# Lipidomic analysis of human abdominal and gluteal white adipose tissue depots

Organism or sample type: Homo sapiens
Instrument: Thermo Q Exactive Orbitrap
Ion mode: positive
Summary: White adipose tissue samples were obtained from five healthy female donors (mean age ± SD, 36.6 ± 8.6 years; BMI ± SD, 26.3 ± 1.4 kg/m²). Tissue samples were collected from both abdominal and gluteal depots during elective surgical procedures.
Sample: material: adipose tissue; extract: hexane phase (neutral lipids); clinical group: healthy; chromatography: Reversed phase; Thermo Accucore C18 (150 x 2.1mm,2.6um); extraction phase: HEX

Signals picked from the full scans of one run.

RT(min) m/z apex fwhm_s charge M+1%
32.09 684.8043 2.2e5 244 - -
32.09 252.1892 1.5e5 462 - -
32.09 836.7349 1.2e5 410 - -
32.09 351.2530 9.6e4 19 - -
32.09 263.0820 8.3e4 29 - -
32.09 453.3988 7.8e4 37 - -
32.09 464.3592 7.8e4 19 - -
32.13 441.2986 7.0e5 460 - -
32.13 391.1079 2.0e5 438 - -
32.13 552.1981 1.0e5 35 - -
32.18 518.3703 8.4e4 19 - -
32.27 385.2354 1.5e5 400 - -
32.27 488.9568 1.3e5 247 - -
32.27 288.9558 9.0e4 19 - -
32.27 287.2419 8.6e4 27 - -
32.31 422.8826 5.6e5 276 - -
32.31 354.8950 4.0e5 311 - -
32.31 702.5376 9.3e4 50 - -
32.31 299.2220 9.1e4 45 - -
32.31 888.8041 8.9e4 19 - -
32.31 475.3106 8.7e4 27 - -
32.35 352.8981 1.2e6 462 - -
32.35 614.8198 3.8e5 289 - -
32.35 682.8073 3.2e5 268 - -
32.35 750.7947 2.5e5 223 - -
32.35 284.9107 2.4e5 503 - -
32.35 818.7821 2.0e5 218 - -
32.35 752.7920 1.9e5 212 - -
32.35 862.7502 1.6e5 495 - -
32.35 886.7682 1.3e5 122 - -
32.35 860.7726 1.0e5 16 - -
32.35 518.8844 1.0e5 42 - -
32.35 459.3031 9.1e4 19 - -
32.35 363.1722 8.9e4 56 - -
32.35 767.7846 8.5e4 19 - -
32.35 876.7326 7.8e4 16 - -
32.40 490.8704 4.5e5 242 - -
32.40 311.2580 2.0e5 566 - -
32.44 454.2937 1.2e5 181 - -
32.44 751.6292 1.2e5 50 - -
32.49 437.8761 3.5e5 513 - -
32.49 505.8641 3.2e5 329 - -
32.49 573.8514 2.7e5 287 - -
32.49 641.8389 2.4e5 252 - -
32.53 709.8262 2.2e5 223 - -
32.53 777.8140 1.8e5 197 - -
32.53 845.8012 1.5e5 85 - -
32.53 425.1352 1.4e5 32 - -
32.53 913.7874 1.1e5 24 - -
32.53 343.1319 1.0e5 93 - -
32.57 326.3787 1.6e6 648 1 23
32.57 488.8736 1.4e6 250 - -
32.57 556.8611 1.3e6 220 - -
32.57 447.9049 1.1e6 21 - -
32.57 624.8486 1.0e6 189 - -
32.57 692.8360 9.6e5 151 - -
32.57 515.8929 8.4e5 16 - -
32.57 760.8236 7.4e5 119 - -
32.57 423.1998 6.8e5 252 1 21
32.57 451.2312 6.3e5 236 1 27
32.57 828.8110 6.2e5 24 - -
32.57 379.9172 6.2e5 58 - -
32.57 651.8679 6.1e5 13 - -
32.57 259.1330 5.4e5 276 - -
32.57 299.1107 4.7e5 489 - -
32.57 896.7992 4.7e5 13 - -
32.57 964.7853 4.1e5 13 - -
32.57 558.8581 3.9e5 226 - -
32.57 332.3317 3.5e5 524 - -
32.57 626.8458 3.3e5 186 - -
32.57 694.8334 3.3e5 143 - -
32.57 365.1060 3.3e5 13 - -
32.57 343.2958 3.1e5 535 - -
32.57 1032.7728 2.9e5 13 - -
32.57 350.9877 2.5e5 430 - -
32.57 311.9296 2.4e5 271 - -
32.57 762.8212 2.4e5 112 - -
32.57 830.8084 2.3e5 11 - -
32.57 340.3580 2.3e5 585 - -
32.57 417.3463 2.1e5 199 - -
32.57 342.3737 1.7e5 486 - -
32.57 651.3363 1.6e5 178 - -
32.57 294.2410 1.5e5 80 - -
32.57 289.1785 1.5e5 223 - -
32.57 258.1365 1.4e5 244 - -
32.57 303.1582 9.1e4 13 - -
32.62 1110.7898 1.5e6 11 - -
32.62 736.8585 1.4e6 8 - -
32.62 872.8335 1.3e6 8 - -
32.62 1178.7777 1.1e6 8 - -
32.62 940.8210 9.6e5 8 - -
32.62 256.9625 9.3e5 16 - -
32.62 270.9782 8.4e5 42 - -
32.62 668.8714 8.3e5 8 - -
32.62 583.8804 7.2e5 16 - -
32.62 460.9253 6.0e5 13 - -
32.62 719.8551 5.5e5 13 - -
32.62 528.9131 4.9e5 13 - -
32.62 787.8425 4.5e5 13 - -
32.62 474.9410 4.3e5 13 - -
32.62 596.9004 4.2e5 13 - -
32.62 855.8293 3.7e5 13 - -
32.62 392.9376 3.4e5 13 - -
32.62 542.9287 3.3e5 13 - -
32.62 664.8878 3.2e5 13 - -
32.62 610.9161 3.1e5 11 - -
32.62 991.8037 3.0e5 11 - -
32.62 406.9534 2.9e5 13 - -
32.62 923.8169 2.9e5 11 - -
32.62 365.2780 2.7e5 16 - -
32.62 800.8632 2.7e5 11 - -
32.62 304.1549 2.5e5 362 - -
32.62 1059.7912 2.5e5 11 - -
32.62 1100.7608 2.1e5 16 - -
32.62 678.9032 1.9e5 13 - -
32.62 284.3317 1.8e5 35 - -
32.62 261.1108 1.7e5 276 - -
32.62 257.1367 1.7e5 75 - -
32.62 271.1888 1.6e5 42 - -
32.62 479.2628 1.6e5 276 - -
32.62 457.2780 1.4e5 13 - -
32.62 319.2251 1.3e5 199 - -
32.62 623.3050 1.2e5 13 - -
32.66 446.8887 1.3e6 11 - -
32.66 378.9010 9.7e5 11 - -
32.66 514.8764 8.9e5 11 - -
32.66 273.1678 7.3e5 24 - -
32.66 582.8638 7.0e5 11 - -
32.66 650.8513 6.2e5 11 - -
32.66 718.8387 5.6e5 11 - -
32.66 786.8260 4.9e5 11 - -
32.66 351.0999 4.0e5 45 - -
32.66 854.8134 3.6e5 8 - -
32.66 732.8752 3.3e5 11 - -
32.66 880.8214 2.8e5 11 - -
32.66 259.1521 2.5e5 24 - -
32.66 773.8298 2.2e5 8 - -
32.66 807.8231 1.6e5 11 - -
32.66 317.1155 1.5e5 56 - -
32.66 739.8366 1.5e5 11 - -
32.66 917.7983 1.1e5 32 - -
32.71 300.8960 1.5e6 16 - -
32.71 368.8835 1.3e6 16 - -
32.71 436.8714 1.2e6 16 - -
32.71 504.8592 1.1e6 16 - -
32.71 572.8469 8.3e5 13 - -
32.71 640.8344 7.0e5 13 - -
32.71 708.8216 5.3e5 13 - -
32.71 776.8088 4.9e5 13 - -
32.71 844.7960 4.4e5 13 - -
32.71 399.1789 2.0e5 16 - -
32.71 520.8332 1.3e5 13 - -
32.71 384.8576 1.1e5 19 - -
32.75 340.9298 1.6e5 252 - -
32.75 612.8826 1.5e5 19 - -
32.75 680.8700 1.2e5 13 - -
32.80 408.9205 2.4e5 21 - -
32.80 476.9081 1.8e5 21 - -
32.80 544.8956 1.5e5 19 - -
32.80 816.8455 1.2e5 11 - -
32.80 292.1719 1.1e5 16 - -
32.80 714.7787 1.1e5 13 - -
32.80 782.7661 1.1e5 11 - -
32.80 252.1602 9.5e4 35 - -
32.84 272.9451 3.6e5 27 - -
32.84 374.8401 2.8e5 19 - -
32.84 442.8280 2.6e5 16 - -
32.84 510.8160 2.2e5 16 - -
32.84 578.8035 1.8e5 16 - -
32.84 550.8528 1.4e5 13 - -
32.84 646.7897 1.3e5 13 - -
32.84 254.1394 1.2e5 41 - -
32.84 647.2111 6.0e4 13 - -
32.84 317.8862 5.3e4 13 - -
32.84 255.0636 4.7e4 13 - -
32.84 620.7961 4.6e4 16 - -
32.84 762.6265 4.3e4 32 - -
32.88 306.8525 4.3e5 19 - -
32.88 492.8856 1.6e5 19 - -
32.88 346.8893 1.6e5 21 - -
32.88 414.8775 1.5e5 19 - -
32.88 482.8652 1.2e5 16 - -
32.88 560.8726 1.2e5 24 - -
32.88 702.8049 9.0e4 11 - -
32.88 634.8173 8.4e4 13 - -
32.88 448.7845 8.4e4 13 - -
32.88 656.0163 7.0e4 24 - -
32.88 620.5949 6.3e4 21 - -
32.88 844.7381 6.1e4 16 - -
32.88 655.8161 6.0e4 46 - -
32.88 682.2317 5.9e4 41 - -
32.88 252.1236 4.9e4 30 - -
32.93 284.8705 3.3e5 24 - -
32.93 424.8979 2.0e5 21 - -
32.93 498.8422 1.6e5 19 - -
32.93 404.8202 1.4e5 19 - -
32.93 566.8299 1.3e5 16 - -
32.93 426.8024 1.1e5 16 - -
32.93 420.8347 7.5e4 13 - -
32.93 664.6206 7.2e4 52 - -
